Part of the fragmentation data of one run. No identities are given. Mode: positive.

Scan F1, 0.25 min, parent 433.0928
185.0430 <9>; 203.0526 <32>; 365.1058 <100>; 366.1089 <15>

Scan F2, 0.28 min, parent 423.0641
185.0427 <12>; 203.0524 <28>; 365.1058 <100>; 366.1096 <13>

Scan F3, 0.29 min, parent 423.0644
185.0415 <9>; 203.0527 <33>; 365.1059 <100>; 366.1084 <10>

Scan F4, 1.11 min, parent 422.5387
131.0028 <43>; 149.0123 <100>; 167.0220 <43>; 185.0343 <21>; 415.9715 <20>

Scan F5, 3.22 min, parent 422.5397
98.9779 <47>; 131.0024 <71>; 149.0131 <100>; 167.0234 <38>; 393.9846 <29>

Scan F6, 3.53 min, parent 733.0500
115.0380 <26>; 130.9982 <18>; 149.0121 <26>; 377.0197 <32>; 602.0297 <13>; 622.0333 <89>; 623.0258 <12>; 644.0096 <100>

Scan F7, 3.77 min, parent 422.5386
98.9749 <21>; 131.0021 <80>; 149.0103 <100>; 167.0221 <77>

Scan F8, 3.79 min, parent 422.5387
112.9906 <35>; 131.0004 <100>; 149.0125 <79>; 167.0226 <62>; 180.9912 <34>; 393.9678 <25>

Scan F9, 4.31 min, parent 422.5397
100.9901 <12>; 112.9886 <16>; 131.0018 <65>; 149.0115 <100>; 167.0213 <20>; 223.0486 <16>; 393.9699 <16>

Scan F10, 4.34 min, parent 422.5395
112.9918 <31>; 119.0061 <21>; 131.0016 <91>; 149.0129 <100>; 167.0208 <58>; 333.0618 <21>; 413.9820 <27>

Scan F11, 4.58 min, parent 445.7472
85.0285 <11>; 129.0542 <5>; 372.7172 <5>; 398.3425 <100>; 399.3456 <36>; 400.3426 <4>; 445.7457 <87>

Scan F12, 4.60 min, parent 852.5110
852.5113 <100>

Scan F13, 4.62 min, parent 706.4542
706.2548 <1>; 706.4531 <100>

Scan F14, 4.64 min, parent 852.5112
852.2637 <1>; 852.3530 <1>; 852.5113 <100>

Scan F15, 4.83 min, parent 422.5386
131.0043 <51>; 149.0130 <100>; 167.0200 <24>; 247.9311 <14>

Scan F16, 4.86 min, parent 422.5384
131.0024 <38>; 149.0129 <100>; 167.0228 <22>; 393.9669 <17>

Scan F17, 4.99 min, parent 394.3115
98.0976 <5>; 379.2882 <13>; 394.3100 <100>

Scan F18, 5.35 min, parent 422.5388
131.0004 <88>; 149.0114 <100>; 167.0213 <98>; 306.4951 <27>; 307.4927 <27>; 376.5134 <42>

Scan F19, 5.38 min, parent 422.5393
112.9910 <20>; 131.0018 <100>; 149.0112 <52>; 167.0231 <79>; 393.9731 <21>

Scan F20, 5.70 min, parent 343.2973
95.0847 <4>; 105.0343 <6>; 149.0064 <5>; 163.0772 <14>; 183.1741 <7>; 240.2317 <100>; 241.2348 <19>

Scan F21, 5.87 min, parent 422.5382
112.9914 <39>; 131.0029 <95>; 149.0129 <95>; 167.0218 <100>

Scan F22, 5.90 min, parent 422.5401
131.0032 <88>; 149.0092 <100>; 167.0236 <51>; 297.4912 <28>; 327.4988 <53>; 376.5153 <30>

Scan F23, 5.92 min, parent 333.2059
105.0351 <33>; 131.0029 <7>; 149.0610 <100>; 150.0648 <23>; 223.0948 <5>

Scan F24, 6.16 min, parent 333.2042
105.0337 <21>; 131.0030 <6>; 149.0120 <5>; 149.0602 <100>; 150.0622 <16>; 333.2020 <52>

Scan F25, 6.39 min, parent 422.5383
112.9924 <22>; 131.0012 <55>; 149.0121 <100>; 167.0229 <48>; 307.9889 <21>

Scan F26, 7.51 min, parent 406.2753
192.1379 <11>; 223.0638 <8>; 225.0413 <5>; 258.1860 <7>; 286.2184 <7>; 342.2768 <43>; 343.2823 <7>; 391.2492 <12>; 406.2751 <100>

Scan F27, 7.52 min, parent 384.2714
105.0372 <28>; 106.0367 <4>; 109.1037 <4>; 122.0636 <7>; 283.1479 <5>; 320.2953 <100>; 321.2967 <28>; 322.3020 <6>

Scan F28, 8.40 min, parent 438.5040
242.2811 <4>; 438.5038 <100>

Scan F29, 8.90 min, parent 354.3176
130.1597 <43>; 242.2857 <100>

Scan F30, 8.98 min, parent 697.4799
93.0704 <4>; 95.0850 <6>; 121.1002 <4>; 123.1164 <5>; 163.1517 <4>; 184.0759 <4>; 261.2220 <5>; 263.2383 <18>; 304.2600 <5>; 309.2771 <8>; 317.2474 <3>; 337.2740 <24>; 338.2765 <6>; 339.2926 <4>; 543.4782 <4>; 597.4896 <18>; 598.4786 <4>; 599.5032 <100>; 600.4296 <4>; 600.5042 <44>; 601.5095 <7>; 602.5233 <6>

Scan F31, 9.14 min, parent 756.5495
184.0738 <100>; 185.0791 <5>; 306.2794 <20>; 307.2813 <4>; 337.2760 <19>; 338.2776 <5>; 457.2320 <14>; 756.5555 <8>

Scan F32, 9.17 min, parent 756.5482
184.0737 <100>; 185.0758 <4>; 306.2793 <15>; 337.2740 <13>; 338.2771 <4>; 457.2335 <11>; 756.5536 <8>

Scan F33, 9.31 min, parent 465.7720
184.0756 <81>; 189.0036 <63>; 334.1708 <100>; 463.3067 <52>

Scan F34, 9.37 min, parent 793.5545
146.9823 <9>; 184.0738 <100>; 185.0774 <4>; 457.2312 <4>; 599.5026 <7>; 621.4891 <9>; 622.4938 <6>; 745.4754 <8>; 746.4857 <4>; 782.5682 <11>; 783.5759 <7>

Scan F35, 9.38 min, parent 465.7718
125.0009 <95>; 163.0175 <91>; 181.0296 <62>; 184.0719 <100>; 203.0221 <69>; 337.1638 <74>; 443.2557 <47>

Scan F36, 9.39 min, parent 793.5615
146.9813 <11>; 184.0730 <100>; 185.0770 <7>; 337.2772 <3>; 457.2318 <5>; 599.5039 <7>; 621.4866 <9>; 622.4986 <4>; 745.4771 <9>; 746.4781 <6>; 782.5719 <10>; 783.5768 <5>

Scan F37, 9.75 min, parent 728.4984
184.0752 <35>; 294.2774 <9>; 306.2776 <9>; 337.1050 <29>; 338.1085 <10>; 362.2737 <4>; 505.3322 <4>; 726.5028 <5>; 728.4962 <100>

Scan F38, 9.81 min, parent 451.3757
451.3782 <100>; 451.5092 <24>

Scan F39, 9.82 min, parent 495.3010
242.2840 <6>; 495.2996 <100>

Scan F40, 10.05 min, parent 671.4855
184.0722 <2>; 261.2178 <2>; 313.2707 <3>; 335.2178 <4>; 337.2787 <2>; 391.2485 <4>; 573.4880 <6>; 574.4929 <3>; 575.5056 <3>; 669.4178 <5>; 669.4656 <3>; 669.9352 <2>; 671.4874 <100>

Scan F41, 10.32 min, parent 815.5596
117.0929 <4>; 175.1360 <3>; 184.0735 <34>; 198.9778 <5>; 337.1053 <14>; 338.1045 <3>; 447.2948 <5>; 505.3351 <5>; 575.5041 <3>; 601.5167 <8>; 621.4135 <6>; 631.5659 <4>; 632.5711 <3>; 673.6146 <6>; 674.6161 <3>; 675.6193 <3>; 679.4583 <3>; 737.5004 <3>; 795.5411 <3>; 813.5061 <7>; 813.5995 <3>; 815.5593 <100>

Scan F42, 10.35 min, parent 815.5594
175.1335 <2>; 184.0735 <26>; 185.0776 <3>; 198.9734 <3>; 337.1042 <2>; 389.2488 <3>; 447.2945 <3>; 505.3350 <4>; 563.3763 <3>; 599.5063 <4>; 601.5257 <6>; 602.5127 <4>; 621.4126 <4>; 673.6157 <9>; 674.6200 <3>; 675.6181 <3>; 679.4664 <3>; 795.5417 <2>; 796.5521 <2>; 813.5188 <4>; 813.6230 <3>; 815.5560 <100>

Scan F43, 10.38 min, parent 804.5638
115.0765 <7>; 146.9803 <12>; 175.1351 <7>; 184.0744 <100>; 186.1314 <6>; 306.2788 <6>; 337.2789 <6>; 389.2466 <7>; 447.2892 <4>; 505.3310 <7>; 563.3799 <6>; 564.3759 <7>; 601.5183 <6>; 621.4220 <5>; 621.4854 <13>; 622.4821 <6>; 633.5122 <6>; 634.5076 <5>; 745.4772 <14>; 795.5381 <5>; 801.6985 <5>; 804.5530 <15>

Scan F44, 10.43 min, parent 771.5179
95.0844 <4>; 107.0856 <4>; 109.1009 <3>; 123.1169 <5>; 175.1460 <3>; 184.0727 <33>; 195.0040 <8>; 263.2372 <13>; 313.2690 <4>; 337.2746 <15>; 338.2821 <5>; 457.2351 <10>; 475.2856 <4>; 575.5024 <11>; 599.5008 <100>; 600.5070 <51>; 601.5087 <9>; 602.5139 <3>; 627.5402 <4>

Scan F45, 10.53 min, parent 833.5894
117.0900 <7>; 157.1014 <5>; 157.1205 <4>; 175.1351 <7>; 184.0729 <8>; 186.1283 <6>; 233.1746 <5>; 263.2355 <4>; 306.2804 <6>; 313.2766 <7>; 337.2757 <4>; 389.2522 <8>; 447.2968 <8>; 503.3199 <4>; 505.3329 <9>; 563.3778 <9>; 575.5029 <100>; 576.5074 <37>; 577.5110 <10>; 621.4202 <7>; 679.4547 <6>; 737.5054 <6>

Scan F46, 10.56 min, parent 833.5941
99.0814 <4>; 117.0912 <11>; 157.1018 <5>; 175.1324 <13>; 184.0733 <8>; 263.2325 <5>; 306.2810 <9>; 313.2758 <7>; 337.2771 <4>; 389.2514 <11>; 447.2919 <8>; 503.3209 <5>; 505.3358 <6>; 563.3754 <7>; 575.5037 <100>; 576.5092 <39>; 577.5114 <6>; 621.4155 <9>; 679.4650 <9>; 680.4551 <4>; 737.5008 <5>; 795.5484 <4>

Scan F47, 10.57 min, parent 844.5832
117.0907 <3>; 157.1045 <2>; 175.1338 <3>; 184.0741 <3>; 186.1272 <3>; 389.2541 <2>; 447.2869 <3>; 563.3813 <5>; 621.4215 <3>; 659.5915 <3>; 677.4460 <2>; 677.5228 <2>; 679.4521 <3>; 701.6249 <3>; 702.6487 <3>; 737.4941 <4>; 795.5468 <3>; 842.5887 <2>; 844.5797 <100>

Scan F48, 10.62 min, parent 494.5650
187.0380 <2>; 256.2679 <2>; 336.7949 <2>; 492.5473 <2>; 494.5628 <100>

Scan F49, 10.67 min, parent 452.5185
187.0367 <23>; 188.0387 <3>; 449.3069 <2>; 452.5200 <100>

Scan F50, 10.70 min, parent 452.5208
187.0390 <17>; 188.0442 <2>; 452.5213 <100>

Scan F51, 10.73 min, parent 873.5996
117.0892 <3>; 157.1021 <2>; 175.1329 <3>; 186.1213 <3>; 233.1730 <3>; 273.1867 <2>; 313.2768 <2>; 331.2108 <2>; 389.2486 <3>; 447.2975 <4>; 448.2965 <2>; 505.3355 <2>; 563.3793 <2>; 575.5016 <2>; 621.4191 <4>; 622.4191 <2>; 679.4618 <3>; 680.4714 <3>; 737.4987 <4>; 795.5450 <3>; 853.5761 <2>; 873.6012 <100>

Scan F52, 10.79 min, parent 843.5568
87.0444 <4>; 306.2788 <5>; 417.2428 <5>; 475.2930 <4>; 533.3188 <4>; 649.4174 <6>; 701.6406 <4>; 765.4936 <4>; 841.5758 <6>; 843.5542 <100>

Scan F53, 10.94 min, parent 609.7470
117.0877 <4>; 236.2429 <6>; 280.2634 <3>; 313.2719 <4>; 380.7462 <3>; 389.2465 <5>; 438.2866 <5>; 447.2902 <6>; 609.7451 <100>

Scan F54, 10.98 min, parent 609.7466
313.2755 <4>; 331.2079 <5>; 342.2214 <4>; 351.2254 <4>; 380.2447 <4>; 389.2529 <4>; 496.3359 <4>; 575.5073 <3>; 609.7452 <100>

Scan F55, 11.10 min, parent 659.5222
319.2219 <5>; 321.2385 <5>; 657.5066 <100>; 659.5198 <93>

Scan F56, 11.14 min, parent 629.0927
379.7385 <3>; 389.2498 <4>; 437.2764 <3>; 467.3142 <3>; 563.3588 <3>; 583.8977 <4>; 621.4329 <4>; 629.0934 <100>

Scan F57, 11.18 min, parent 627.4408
315.1232 <12>; 331.2082 <16>; 380.2467 <13>; 389.2591 <29>; 438.2903 <22>; 447.2935 <12>; 496.3327 <11>; 542.0107 <13>; 563.3747 <18>; 619.4100 <13>; 621.4108 <16>; 624.0341 <100>; 624.3787 <17>; 625.0419 <32>; 625.4004 <11>

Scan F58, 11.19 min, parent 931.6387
157.1247 <3>; 206.1396 <3>; 233.1808 <4>; 277.2166 <4>; 335.2189 <6>; 389.2457 <3>; 447.2921 <4>; 457.2274 <3>; 563.3983 <3>; 599.4944 <3>; 621.4206 <5>; 679.4646 <3>; 680.4485 <4>; 737.4996 <4>; 738.5002 <3>; 760.4885 <5>; 761.4910 <3>; 763.5167 <3>; 769.4969 <3>; 911.6432 <3>; 929.6664 <3>; 931.6423 <100>

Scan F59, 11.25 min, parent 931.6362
87.0494 <3>; 99.0818 <3>; 157.1223 <4>; 186.1263 <3>; 200.1208 <3>; 233.1785 <2>; 475.2848 <6>; 533.3345 <3>; 534.3383 <3>; 621.4138 <3>; 649.4103 <2>; 651.4501 <3>; 655.4870 <2>; 679.4647 <3>; 707.4475 <4>; 737.5000 <3>; 760.4871 <6>; 761.4926 <4>; 765.4966 <6>; 823.5300 <3>; 927.7313 <2>; 931.6329 <100>

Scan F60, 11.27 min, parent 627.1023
365.1246 <8>; 389.2562 <13>; 409.2726 <9>; 438.2810 <8>; 447.2993 <10>; 452.2836 <8>; 542.0181 <8>; 563.3858 <7>; 623.0309 <11>; 623.3737 <7>; 624.0330 <100>; 624.3752 <11>; 624.6631 <8>; 625.0306 <11>; 625.3145 <8>; 625.3957 <14>

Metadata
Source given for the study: food metagenome
MS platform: maXis
Material: food
Method: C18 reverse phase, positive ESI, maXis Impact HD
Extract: ethanol-water
Title: GFOP - Food - Plate1-26;28
Tags: Food, Global FoodOmics, GFOP, Beverage
